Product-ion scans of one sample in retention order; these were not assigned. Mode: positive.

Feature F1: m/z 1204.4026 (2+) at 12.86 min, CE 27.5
467.254 / 44
605.552 / 313
606.555 / 92
627.534 / 999
628.537 / 296
751.527 / 738
752.531 / 251
810.601 / 874
811.605 / 338

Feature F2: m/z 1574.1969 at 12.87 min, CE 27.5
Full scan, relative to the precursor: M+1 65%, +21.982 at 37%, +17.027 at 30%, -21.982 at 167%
146.982 / 112
184.074 / 999
628.540 / 45

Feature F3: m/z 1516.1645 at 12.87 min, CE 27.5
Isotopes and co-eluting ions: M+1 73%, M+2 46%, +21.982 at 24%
184.074 / 999

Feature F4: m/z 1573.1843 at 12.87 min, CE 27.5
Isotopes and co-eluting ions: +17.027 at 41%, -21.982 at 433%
146.982 / 351
184.074 / 999
601.519 / 195
627.535 / 186
628.539 / 118
725.512 / 131
726.515 / 91
784.587 / 102
785.588 / 103
811.610 / 114

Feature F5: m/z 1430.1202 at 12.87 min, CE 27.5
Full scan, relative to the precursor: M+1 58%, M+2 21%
146.982 / 999
605.552 / 296
606.556 / 118
627.533 / 602
628.538 / 524
751.524 / 269
752.536 / 278
810.608 / 239
811.604 / 296
858.277 / 70

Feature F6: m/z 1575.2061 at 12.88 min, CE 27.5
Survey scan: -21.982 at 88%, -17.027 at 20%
184.074 / 999
788.615 / 48

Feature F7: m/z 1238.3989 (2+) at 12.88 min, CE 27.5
605.552 / 236
606.549 / 53
627.534 / 871
628.540 / 171
751.527 / 516
752.534 / 146
810.600 / 999
811.604 / 314
1181.598 / 46
1984.391 / 51

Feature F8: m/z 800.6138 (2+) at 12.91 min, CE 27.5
184.074 / 999

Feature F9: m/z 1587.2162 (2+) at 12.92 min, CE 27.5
504.346 / 250
605.551 / 237
627.535 / 701
628.538 / 299
751.528 / 623
752.529 / 299
788.621 / 403
789.621 / 195
810.601 / 999
811.604 / 568

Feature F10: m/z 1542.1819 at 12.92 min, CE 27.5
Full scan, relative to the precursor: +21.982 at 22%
184.074 / 999

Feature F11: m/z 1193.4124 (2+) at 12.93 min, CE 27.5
184.074 / 999
204.087 / 69
605.557 / 102
627.535 / 296
628.538 / 76
648.630 / 144
751.528 / 172
788.628 / 93
810.601 / 277
811.607 / 62

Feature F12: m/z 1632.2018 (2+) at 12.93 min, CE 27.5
605.552 / 161
606.556 / 71
627.534 / 726
628.539 / 224
751.526 / 627
752.529 / 282
810.600 / 999
811.604 / 518
812.616 / 94
1598.219 / 92

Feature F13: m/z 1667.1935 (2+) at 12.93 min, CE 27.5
605.550 / 198
627.533 / 576
628.447 / 66
628.540 / 253
751.528 / 522
752.531 / 229
810.601 / 999
811.604 / 612
1599.240 / 59
2670.821 / 63

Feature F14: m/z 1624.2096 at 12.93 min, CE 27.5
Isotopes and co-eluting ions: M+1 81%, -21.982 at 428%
146.982 / 523
184.074 / 999
627.531 / 372
628.540 / 191
650.590 / 302
651.596 / 353
652.595 / 226
653.544 / 280
775.587 / 189
810.604 / 282

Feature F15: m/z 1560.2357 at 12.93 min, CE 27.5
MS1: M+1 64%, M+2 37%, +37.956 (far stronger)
184.074 / 999

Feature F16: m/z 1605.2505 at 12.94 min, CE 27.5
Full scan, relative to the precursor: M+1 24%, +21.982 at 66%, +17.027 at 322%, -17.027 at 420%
184.074 / 999
185.077 / 108
198.089 / 114
504.348 / 260
505.348 / 126
506.363 / 123
507.369 / 64
605.555 / 57
606.558 / 53
627.535 / 53

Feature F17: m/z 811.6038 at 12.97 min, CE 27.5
86.097 / 60
146.982 / 60
184.074 / 999

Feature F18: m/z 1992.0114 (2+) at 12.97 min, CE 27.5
605.553 / 166
606.552 / 42
627.534 / 576
628.538 / 145
751.527 / 568
752.530 / 154
810.600 / 999
811.603 / 297
1598.230 / 77
1599.204 / 46

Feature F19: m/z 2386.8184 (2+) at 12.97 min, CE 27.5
605.550 / 105
627.534 / 408
628.537 / 79
751.527 / 494
752.529 / 114
802.631 / 52
810.600 / 999
811.604 / 250
1598.214 / 108
1599.205 / 54

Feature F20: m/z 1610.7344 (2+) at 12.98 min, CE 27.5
627.534 / 692
628.537 / 253
650.587 / 612
651.594 / 203
751.528 / 607
752.530 / 248
774.580 / 613
810.600 / 999
811.603 / 444
833.651 / 395

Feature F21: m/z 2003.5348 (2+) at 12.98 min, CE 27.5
605.553 / 139
627.534 / 596
628.537 / 145
650.589 / 283
751.528 / 563
752.532 / 150
774.579 / 315
810.600 / 999
811.603 / 307
833.653 / 295

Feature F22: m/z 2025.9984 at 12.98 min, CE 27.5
146.982 / 457
184.074 / 178
198.090 / 173
605.553 / 260
627.533 / 999
628.539 / 152
751.529 / 565
752.532 / 228
810.600 / 832
811.603 / 150

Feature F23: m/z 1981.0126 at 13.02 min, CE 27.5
146.982 / 329
184.074 / 999
605.555 / 298
627.533 / 811
628.536 / 200
751.533 / 407
752.541 / 165
810.603 / 581
1590.060 / 170
1829.743 / 173

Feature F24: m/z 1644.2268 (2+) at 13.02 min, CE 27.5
605.552 / 109
627.532 / 631
628.542 / 142
650.587 / 718
751.526 / 551
752.536 / 164
774.579 / 566
810.601 / 999
811.601 / 273
833.650 / 558

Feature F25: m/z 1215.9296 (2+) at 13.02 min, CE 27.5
605.551 / 219
627.534 / 698
628.534 / 234
650.587 / 999
651.594 / 337
751.527 / 616
774.578 / 794
810.601 / 805
811.604 / 276
833.653 / 380

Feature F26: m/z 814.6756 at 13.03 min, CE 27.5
86.097 / 41
184.074 / 999
185.078 / 52

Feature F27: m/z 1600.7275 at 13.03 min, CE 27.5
146.982 / 298
184.074 / 999
606.555 / 87
627.534 / 201
628.537 / 231
629.542 / 94
751.527 / 100
752.529 / 147
810.600 / 93
811.604 / 148

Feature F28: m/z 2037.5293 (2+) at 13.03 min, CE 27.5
605.550 / 108
627.534 / 428
628.533 / 182
650.587 / 245
751.529 / 504
752.532 / 135
774.579 / 281
810.600 / 999
811.600 / 336
833.648 / 246

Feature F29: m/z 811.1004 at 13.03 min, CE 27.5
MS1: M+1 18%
86.097 / 348
91.952 / 120
146.982 / 999
184.074 / 494
605.552 / 212
627.535 / 376
628.539 / 44
751.530 / 87

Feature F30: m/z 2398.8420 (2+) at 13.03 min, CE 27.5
605.554 / 98
627.536 / 565
628.541 / 129
650.587 / 160
751.528 / 558
774.580 / 296
810.600 / 999
811.604 / 364
833.661 / 170
1599.213 / 116

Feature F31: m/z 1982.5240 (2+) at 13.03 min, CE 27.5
605.555 / 106
627.534 / 565
628.531 / 293
751.526 / 543
752.532 / 261
788.620 / 475
789.626 / 238
810.600 / 999
811.598 / 386
812.608 / 125

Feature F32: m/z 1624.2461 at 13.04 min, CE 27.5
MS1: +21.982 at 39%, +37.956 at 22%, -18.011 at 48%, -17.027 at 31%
146.982 / 829
184.074 / 999
627.535 / 556
628.540 / 256
650.586 / 419
651.592 / 484
652.597 / 357
751.530 / 311
775.585 / 289
776.596 / 333

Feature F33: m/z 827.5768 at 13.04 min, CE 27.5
86.097 / 66
162.956 / 93
184.074 / 999
185.078 / 124

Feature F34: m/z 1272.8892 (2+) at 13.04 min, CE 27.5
605.553 / 222
627.536 / 553
628.538 / 211
751.528 / 578
752.533 / 183
810.600 / 999
811.598 / 248
1037.363 / 65
1277.883 / 56
1837.938 / 62

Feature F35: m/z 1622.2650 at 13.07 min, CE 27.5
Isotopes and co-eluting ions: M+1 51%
146.982 / 460
627.534 / 368
628.537 / 213
650.588 / 999
651.594 / 686
751.527 / 235
774.581 / 573
775.583 / 430
810.597 / 193
833.656 / 258

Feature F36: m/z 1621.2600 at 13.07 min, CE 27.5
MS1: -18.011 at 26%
146.982 / 257
605.552 / 148
627.533 / 311
650.587 / 999
751.528 / 214
774.579 / 614
810.599 / 188
833.655 / 212

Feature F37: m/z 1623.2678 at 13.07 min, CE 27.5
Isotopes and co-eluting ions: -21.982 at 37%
146.982 / 529
184.074 / 437
627.537 / 408
628.535 / 300
650.587 / 835
651.594 / 999
652.607 / 276
774.580 / 493
775.584 / 613
810.602 / 241

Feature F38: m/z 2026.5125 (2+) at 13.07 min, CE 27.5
605.555 / 138
627.537 / 376
628.541 / 77
751.529 / 498
752.532 / 165
810.601 / 999
811.610 / 210
833.645 / 75
1938.912 / 78
3130.593 / 80

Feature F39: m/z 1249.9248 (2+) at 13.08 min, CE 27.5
605.555 / 227
627.534 / 697
650.587 / 837
751.528 / 547
752.530 / 195
774.581 / 708
775.584 / 231
810.601 / 999
811.599 / 248
833.654 / 381

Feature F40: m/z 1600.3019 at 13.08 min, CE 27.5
146.982 / 567
184.074 / 999
606.555 / 171
627.534 / 433
628.538 / 489
629.541 / 164
751.527 / 228
752.530 / 267
810.600 / 181
811.604 / 251

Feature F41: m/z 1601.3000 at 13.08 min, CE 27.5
146.982 / 297
184.074 / 999
606.558 / 78
627.534 / 144
628.536 / 222
629.542 / 143
752.531 / 130
753.535 / 89
811.605 / 129
812.606 / 107

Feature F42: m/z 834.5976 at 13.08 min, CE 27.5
86.097 / 314
146.982 / 345
184.074 / 250
611.596 / 42
650.587 / 133
651.594 / 999
775.584 / 270

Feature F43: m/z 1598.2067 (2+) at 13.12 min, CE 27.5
605.552 / 186
627.534 / 650
751.527 / 621
810.601 / 999

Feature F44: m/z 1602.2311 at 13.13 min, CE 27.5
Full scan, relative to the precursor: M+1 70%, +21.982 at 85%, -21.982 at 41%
146.982 / 114
184.074 / 999
185.076 / 53
627.538 / 56
628.543 / 81
629.547 / 59

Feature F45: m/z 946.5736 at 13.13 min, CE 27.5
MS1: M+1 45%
86.097 / 244
91.953 / 117
146.982 / 999
497.299 / 57
605.551 / 282
627.532 / 756
751.530 / 392
773.628 / 44
810.598 / 375
871.787 / 56

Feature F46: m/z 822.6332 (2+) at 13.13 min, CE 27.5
184.074 / 999
639.531 / 46

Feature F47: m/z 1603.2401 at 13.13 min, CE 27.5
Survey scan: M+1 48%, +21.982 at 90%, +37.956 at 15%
146.982 / 53
184.074 / 999
185.077 / 47
627.537 / 51

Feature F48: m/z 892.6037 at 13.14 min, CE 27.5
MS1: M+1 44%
86.097 / 345
91.952 / 744
146.982 / 999
166.139 / 86
184.073 / 167
605.549 / 270
627.534 / 708
751.520 / 347
806.454 / 97
810.597 / 290

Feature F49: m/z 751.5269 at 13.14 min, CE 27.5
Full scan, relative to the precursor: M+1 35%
59.977 / 60
91.951 / 299
146.982 / 999
464.485 / 88
605.554 / 112
627.533 / 182

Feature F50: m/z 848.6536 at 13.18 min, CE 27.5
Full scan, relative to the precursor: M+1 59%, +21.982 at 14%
86.097 / 63
91.953 / 56
146.982 / 100
184.074 / 999
665.546 / 63

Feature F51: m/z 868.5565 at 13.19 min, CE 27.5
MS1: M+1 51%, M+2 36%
86.097 / 432
91.948 / 131
91.954 / 223
146.982 / 999
184.073 / 158
505.569 / 82
605.545 / 266
627.530 / 742
751.523 / 352
810.598 / 413

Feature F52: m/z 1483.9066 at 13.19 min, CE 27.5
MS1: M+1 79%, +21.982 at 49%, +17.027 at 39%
126.056 / 311
138.056 / 203
144.067 / 259
146.982 / 277
186.077 / 511
204.087 / 999
262.254 / 837
263.257 / 170
728.618 / 180
1117.689 / 181

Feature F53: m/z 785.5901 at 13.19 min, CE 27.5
184.074 / 999

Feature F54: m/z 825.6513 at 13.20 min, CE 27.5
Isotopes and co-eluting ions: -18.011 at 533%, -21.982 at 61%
91.952 / 124
184.074 / 999
185.078 / 136
186.079 / 43
642.576 / 86

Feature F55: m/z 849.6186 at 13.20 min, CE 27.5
86.097 / 126
91.949 / 82
91.955 / 69
146.982 / 118
184.074 / 999
185.077 / 112
666.550 / 99

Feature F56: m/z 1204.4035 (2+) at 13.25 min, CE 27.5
257.123 / 125
605.555 / 260
625.582 / 163
627.533 / 999
628.539 / 350
743.785 / 145
751.526 / 845
752.533 / 215
810.602 / 900
811.610 / 403

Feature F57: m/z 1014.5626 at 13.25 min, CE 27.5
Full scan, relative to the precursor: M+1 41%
86.097 / 354
91.952 / 718
146.982 / 815
296.294 / 125
605.549 / 204
627.535 / 999
751.521 / 498
751.891 / 193
810.597 / 674

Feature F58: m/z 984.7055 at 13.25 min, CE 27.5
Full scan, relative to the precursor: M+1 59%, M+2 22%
89.060 / 175
91.952 / 687
96.885 / 174
199.999 / 177
302.864 / 220
355.948 / 189
413.084 / 221
555.890 / 173
625.523 / 999
974.152 / 185

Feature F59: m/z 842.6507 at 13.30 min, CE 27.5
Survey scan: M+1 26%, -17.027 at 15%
86.097 / 50
91.951 / 89
184.074 / 999
185.078 / 217
186.079 / 133
774.536 / 113

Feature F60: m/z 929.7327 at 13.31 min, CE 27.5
86.097 / 306
91.952 / 935
146.983 / 483
219.174 / 160
440.298 / 149
570.551 / 999
625.475 / 143
678.554 / 987
802.543 / 297
861.610 / 221

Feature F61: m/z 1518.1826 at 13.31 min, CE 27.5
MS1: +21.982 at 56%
107.807 / 97
184.074 / 999
228.030 / 123
894.484 / 125
921.209 / 133

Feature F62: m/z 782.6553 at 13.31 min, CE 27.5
86.097 / 101
146.982 / 196
184.074 / 999
577.522 / 48
599.495 / 84

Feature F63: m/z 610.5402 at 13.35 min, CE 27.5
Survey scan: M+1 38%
62.925 / 8
69.006 / 7
91.949 / 26
91.955 / 16
299.259 / 16
346.334 / 19
368.315 / 11
610.542 / 999

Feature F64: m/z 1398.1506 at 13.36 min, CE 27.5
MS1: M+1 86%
146.982 / 960
467.253 / 72
605.553 / 366
627.534 / 999
628.544 / 54
751.528 / 488
810.599 / 418

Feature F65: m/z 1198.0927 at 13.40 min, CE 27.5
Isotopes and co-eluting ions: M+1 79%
610.542 / 999

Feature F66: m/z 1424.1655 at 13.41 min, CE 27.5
137.073 / 60
146.971 / 136
146.982 / 774
254.970 / 79
567.986 / 84
631.567 / 239
653.550 / 999
777.540 / 400
836.616 / 382

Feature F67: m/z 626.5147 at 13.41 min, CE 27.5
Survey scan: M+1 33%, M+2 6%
59.945 / 188
91.948 / 404
91.954 / 800
102.123 / 236
153.020 / 264
178.212 / 240
262.254 / 999
379.853 / 240
497.146 / 241

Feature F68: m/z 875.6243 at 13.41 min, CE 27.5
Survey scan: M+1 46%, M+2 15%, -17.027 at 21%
86.097 / 217
91.949 / 152
91.955 / 105
146.982 / 122
184.074 / 343
537.991 / 71
542.904 / 63
624.571 / 999
748.567 / 519
807.637 / 88

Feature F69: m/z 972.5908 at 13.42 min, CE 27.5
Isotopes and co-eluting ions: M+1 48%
86.097 / 293
91.953 / 400
146.982 / 999
330.022 / 188
386.198 / 200
553.153 / 171
631.567 / 357
653.551 / 941
696.549 / 171
777.535 / 313

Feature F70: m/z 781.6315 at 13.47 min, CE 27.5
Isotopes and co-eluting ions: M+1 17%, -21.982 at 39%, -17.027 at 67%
86.097 / 79
91.952 / 152
146.982 / 107
184.074 / 999
185.078 / 132

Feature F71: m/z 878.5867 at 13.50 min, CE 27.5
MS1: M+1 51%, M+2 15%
86.097 / 306
91.951 / 100
146.982 / 999
467.256 / 54
605.551 / 312
627.534 / 720
751.527 / 424
810.600 / 290

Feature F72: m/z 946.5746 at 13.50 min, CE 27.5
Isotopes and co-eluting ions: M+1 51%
86.097 / 340
91.948 / 306
91.954 / 311
146.982 / 999
561.002 / 175
605.558 / 195
627.540 / 722
729.420 / 169
751.532 / 257
810.593 / 426

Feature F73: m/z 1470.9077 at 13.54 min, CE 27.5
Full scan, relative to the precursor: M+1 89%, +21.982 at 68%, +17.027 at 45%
126.055 / 281
138.055 / 265
144.066 / 247
167.829 / 235
186.076 / 624
204.087 / 999
264.269 / 731
449.089 / 230
730.266 / 241
1261.228 / 258

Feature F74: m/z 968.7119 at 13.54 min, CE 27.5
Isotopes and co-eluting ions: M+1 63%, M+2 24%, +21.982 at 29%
89.060 / 204
91.951 / 999
219.175 / 274
287.123 / 188
361.276 / 448
440.197 / 205
608.739 / 205
908.589 / 201
913.036 / 223

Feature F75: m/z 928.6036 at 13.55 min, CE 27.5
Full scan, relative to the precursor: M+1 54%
86.097 / 342
91.950 / 862
91.955 / 388
146.982 / 600
539.588 / 295
645.717 / 305
677.546 / 999
702.559 / 361
751.780 / 313
860.612 / 452

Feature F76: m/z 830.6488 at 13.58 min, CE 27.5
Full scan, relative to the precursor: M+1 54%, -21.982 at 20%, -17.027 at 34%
91.953 / 28
184.075 / 21
185.078 / 9
279.785 / 8
548.577 / 10
563.327 / 10
591.469 / 9
631.723 / 9
650.590 / 11
830.651 / 999

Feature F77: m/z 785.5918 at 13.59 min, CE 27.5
184.074 / 999

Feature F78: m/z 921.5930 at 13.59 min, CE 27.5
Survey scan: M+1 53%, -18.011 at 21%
91.949 / 865
146.982 / 999
250.898 / 280
564.079 / 338
631.568 / 465
653.547 / 975
777.531 / 393
808.673 / 282
846.705 / 296
902.218 / 325

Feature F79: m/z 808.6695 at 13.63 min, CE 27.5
86.097 / 434
91.947 / 62
91.953 / 198
146.982 / 916
184.074 / 999
262.254 / 138
264.270 / 168
603.535 / 135
625.572 / 423
749.543 / 136

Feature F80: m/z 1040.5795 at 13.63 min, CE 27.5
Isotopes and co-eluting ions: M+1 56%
86.097 / 293
91.952 / 687
146.982 / 675
314.849 / 166
315.231 / 180
502.681 / 179
653.556 / 999
777.545 / 694
836.617 / 797
1002.388 / 176

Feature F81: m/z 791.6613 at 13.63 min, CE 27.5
86.097 / 41
91.950 / 50
184.074 / 999
185.077 / 302
186.078 / 270
262.253 / 158
263.256 / 107
264.269 / 206
265.272 / 122

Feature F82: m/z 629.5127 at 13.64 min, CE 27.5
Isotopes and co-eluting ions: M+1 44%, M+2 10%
75.075 / 274
91.951 / 999
262.254 / 629
263.257 / 596
264.269 / 939
265.273 / 659
413.475 / 312
477.042 / 280
577.446 / 265
629.510 / 914

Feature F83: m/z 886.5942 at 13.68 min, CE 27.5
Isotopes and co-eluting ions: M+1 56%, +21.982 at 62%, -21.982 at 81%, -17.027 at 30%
85.900 / 117
91.952 / 502
165.215 / 155
222.014 / 999
425.162 / 169
687.567 / 204

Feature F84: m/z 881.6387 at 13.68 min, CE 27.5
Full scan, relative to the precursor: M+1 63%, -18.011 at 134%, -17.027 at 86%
77.614 / 165
79.312 / 178
86.097 / 226
88.471 / 189
91.952 / 999
118.290 / 176
127.319 / 190
325.565 / 222
439.211 / 250

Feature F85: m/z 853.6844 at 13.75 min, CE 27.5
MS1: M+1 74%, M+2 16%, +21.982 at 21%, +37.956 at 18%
86.097 / 266
91.951 / 233
146.983 / 192
162.956 / 84
184.074 / 999
185.078 / 99
421.848 / 75
670.613 / 936
685.813 / 66
794.601 / 250

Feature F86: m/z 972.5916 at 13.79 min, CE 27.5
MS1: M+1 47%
86.097 / 300
91.951 / 535
146.982 / 999
276.798 / 143
631.567 / 164
639.585 / 186
653.546 / 576
777.538 / 198
830.935 / 143
836.603 / 320

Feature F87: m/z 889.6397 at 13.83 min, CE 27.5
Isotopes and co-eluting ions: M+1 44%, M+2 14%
70.953 / 51
86.097 / 215
91.950 / 158
146.982 / 235
509.215 / 46
638.585 / 999
762.471 / 45
762.581 / 570
821.647 / 135
882.032 / 49

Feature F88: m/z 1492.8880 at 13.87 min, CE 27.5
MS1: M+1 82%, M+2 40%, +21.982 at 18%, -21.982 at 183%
982.724 / 77
1185.800 / 999
1448.884 / 41

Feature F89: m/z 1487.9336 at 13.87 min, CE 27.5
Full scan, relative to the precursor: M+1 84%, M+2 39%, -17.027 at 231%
126.055 / 224
138.055 / 172
144.066 / 181
168.066 / 82
186.077 / 450
204.087 / 999
264.269 / 599
282.280 / 65
290.088 / 129
618.622 / 163

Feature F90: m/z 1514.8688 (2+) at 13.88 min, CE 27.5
291.585 / 41
352.063 / 136
518.982 / 47
842.654 / 66
1185.798 / 999
1293.796 / 118
1461.278 / 62
1496.871 / 181
1514.874 / 463

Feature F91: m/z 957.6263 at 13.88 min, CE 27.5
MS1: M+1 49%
68.955 / 146
86.097 / 149
89.105 / 147
91.953 / 540
293.718 / 179
638.583 / 999
671.768 / 231
762.570 / 608
763.763 / 207

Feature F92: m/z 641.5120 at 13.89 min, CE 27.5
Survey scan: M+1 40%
57.070 / 171
71.086 / 180
85.102 / 121
91.950 / 298
177.944 / 98
216.986 / 95
350.730 / 109
463.226 / 97
639.449 / 122
641.513 / 999

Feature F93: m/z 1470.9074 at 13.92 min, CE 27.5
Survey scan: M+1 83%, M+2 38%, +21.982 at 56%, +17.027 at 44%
126.055 / 286
138.055 / 189
144.066 / 214
168.066 / 82
186.077 / 555
204.087 / 999
264.269 / 721
282.279 / 100
290.088 / 129
618.621 / 140

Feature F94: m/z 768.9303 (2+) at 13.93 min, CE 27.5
132.988 / 68
184.074 / 550
352.063 / 806
572.207 / 56
768.922 / 148
982.708 / 93
1185.800 / 999
1186.781 / 149
1496.827 / 77
1514.820 / 88

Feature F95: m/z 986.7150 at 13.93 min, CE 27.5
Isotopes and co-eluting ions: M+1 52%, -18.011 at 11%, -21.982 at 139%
91.950 / 165
146.982 / 145
239.182 / 86
315.842 / 113
390.120 / 97
794.221 / 110
986.713 / 999

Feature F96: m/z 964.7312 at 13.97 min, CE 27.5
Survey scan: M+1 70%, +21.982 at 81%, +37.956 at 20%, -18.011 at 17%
91.951 / 999
152.968 / 327
282.279 / 504
300.291 / 512
393.816 / 337
407.493 / 361
483.712 / 346
622.615 / 850

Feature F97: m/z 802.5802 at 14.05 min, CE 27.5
184.074 / 999

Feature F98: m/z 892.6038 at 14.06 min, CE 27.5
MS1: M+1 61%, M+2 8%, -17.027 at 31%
86.097 / 266
91.948 / 317
91.954 / 350
146.982 / 999
167.979 / 183
184.074 / 960
604.350 / 181
619.572 / 243
641.547 / 579
824.552 / 730

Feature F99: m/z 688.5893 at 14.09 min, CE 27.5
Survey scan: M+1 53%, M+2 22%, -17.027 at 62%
86.115 / 278
91.951 / 999
171.139 / 282
196.814 / 292
205.156 / 284
205.947 / 297

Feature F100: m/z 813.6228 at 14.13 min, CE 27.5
184.074 / 999
185.078 / 56

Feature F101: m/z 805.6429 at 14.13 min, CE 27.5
184.074 / 999
185.077 / 98
186.080 / 51
385.275 / 53
386.280 / 52

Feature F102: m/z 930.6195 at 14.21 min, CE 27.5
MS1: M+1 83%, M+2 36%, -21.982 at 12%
83.052 / 207
86.097 / 334
91.951 / 972
146.982 / 999
332.201 / 212
566.202 / 212
657.588 / 260
679.560 / 963
803.552 / 566
862.628 / 518

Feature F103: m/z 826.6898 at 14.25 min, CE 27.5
86.097 / 73
120.967 / 75
146.982 / 121
164.009 / 78
184.074 / 999
185.078 / 144
643.563 / 40
685.559 / 67
783.531 / 52

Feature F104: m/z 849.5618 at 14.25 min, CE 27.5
86.097 / 43
184.074 / 999
185.078 / 109

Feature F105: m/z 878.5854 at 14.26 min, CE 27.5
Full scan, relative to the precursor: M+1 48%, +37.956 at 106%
86.097 / 158
91.949 / 178
91.955 / 143
146.983 / 311
184.074 / 999
202.815 / 66
467.249 / 68
564.136 / 65
627.121 / 70
627.531 / 249

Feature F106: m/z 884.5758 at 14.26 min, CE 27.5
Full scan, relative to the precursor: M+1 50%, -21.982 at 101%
91.120 / 92
91.951 / 464
146.982 / 108
185.213 / 91
224.109 / 91
243.996 / 183
475.400 / 115
884.574 / 999

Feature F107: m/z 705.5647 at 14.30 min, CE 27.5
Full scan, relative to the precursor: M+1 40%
77.897 / 184
91.954 / 919
109.102 / 202
267.194 / 311
505.386 / 258
634.275 / 255
705.574 / 999

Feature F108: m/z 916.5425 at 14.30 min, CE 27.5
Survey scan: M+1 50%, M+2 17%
73.935 / 119
91.952 / 515
167.982 / 169
180.845 / 110
184.075 / 509
233.052 / 145
400.254 / 122
786.187 / 130
822.414 / 148
848.554 / 999

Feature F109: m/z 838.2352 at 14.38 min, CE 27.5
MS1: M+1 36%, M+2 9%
86.097 / 130
91.058 / 126
91.949 / 164
91.954 / 171
146.983 / 158
184.074 / 999
223.808 / 85
357.067 / 104
379.811 / 85
454.482 / 92

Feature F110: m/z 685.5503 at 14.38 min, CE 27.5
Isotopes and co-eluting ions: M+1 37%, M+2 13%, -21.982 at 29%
51.717 / 119
58.811 / 143
87.412 / 147
91.953 / 999
171.181 / 165
352.945 / 159
383.615 / 160

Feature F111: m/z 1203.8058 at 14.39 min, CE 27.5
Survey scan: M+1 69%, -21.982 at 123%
87.885 / 114
91.954 / 203
130.868 / 122
371.320 / 149
559.598 / 144
714.619 / 156
1203.812 / 999

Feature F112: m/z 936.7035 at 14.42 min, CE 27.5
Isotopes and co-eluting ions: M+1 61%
79.955 / 72
91.951 / 374
219.174 / 138
258.229 / 97
328.656 / 83
533.750 / 81
552.428 / 97
577.520 / 999
632.144 / 83
646.414 / 91

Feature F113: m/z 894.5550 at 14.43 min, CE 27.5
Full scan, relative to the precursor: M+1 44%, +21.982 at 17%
91.951 / 311
106.846 / 91
118.048 / 80
124.986 / 91
146.982 / 83
167.981 / 136
188.944 / 85
336.124 / 89
614.537 / 92
826.572 / 999

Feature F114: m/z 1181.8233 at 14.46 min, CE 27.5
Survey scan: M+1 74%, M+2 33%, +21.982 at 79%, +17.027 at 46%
91.950 / 999
155.849 / 505
186.078 / 805
201.858 / 508
204.088 / 636
425.881 / 546
612.822 / 548
636.630 / 886
785.771 / 644
1133.198 / 585

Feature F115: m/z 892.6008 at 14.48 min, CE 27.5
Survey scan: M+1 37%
86.097 / 390
91.949 / 594
97.033 / 150
139.152 / 155
146.982 / 822
184.074 / 999
281.098 / 175
641.547 / 476
765.539 / 361
824.630 / 274

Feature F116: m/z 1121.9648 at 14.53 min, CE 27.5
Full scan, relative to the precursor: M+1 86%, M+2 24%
91.943 / 144
91.951 / 815
109.910 / 157
302.241 / 162
553.459 / 591
564.775 / 167
591.496 / 999

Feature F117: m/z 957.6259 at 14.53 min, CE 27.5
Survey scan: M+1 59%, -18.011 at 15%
91.951 / 999
123.038 / 201
178.102 / 201
212.856 / 181
295.326 / 237
542.966 / 195
638.586 / 966
762.576 / 610

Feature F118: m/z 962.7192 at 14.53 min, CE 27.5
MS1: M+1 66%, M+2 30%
83.086 / 102
91.951 / 430
265.252 / 124
328.080 / 106
603.538 / 999
657.355 / 108
826.566 / 459
857.719 / 115

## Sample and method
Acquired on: Thermo Q Exactive Orbitrap
Run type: pooled QC
Sample: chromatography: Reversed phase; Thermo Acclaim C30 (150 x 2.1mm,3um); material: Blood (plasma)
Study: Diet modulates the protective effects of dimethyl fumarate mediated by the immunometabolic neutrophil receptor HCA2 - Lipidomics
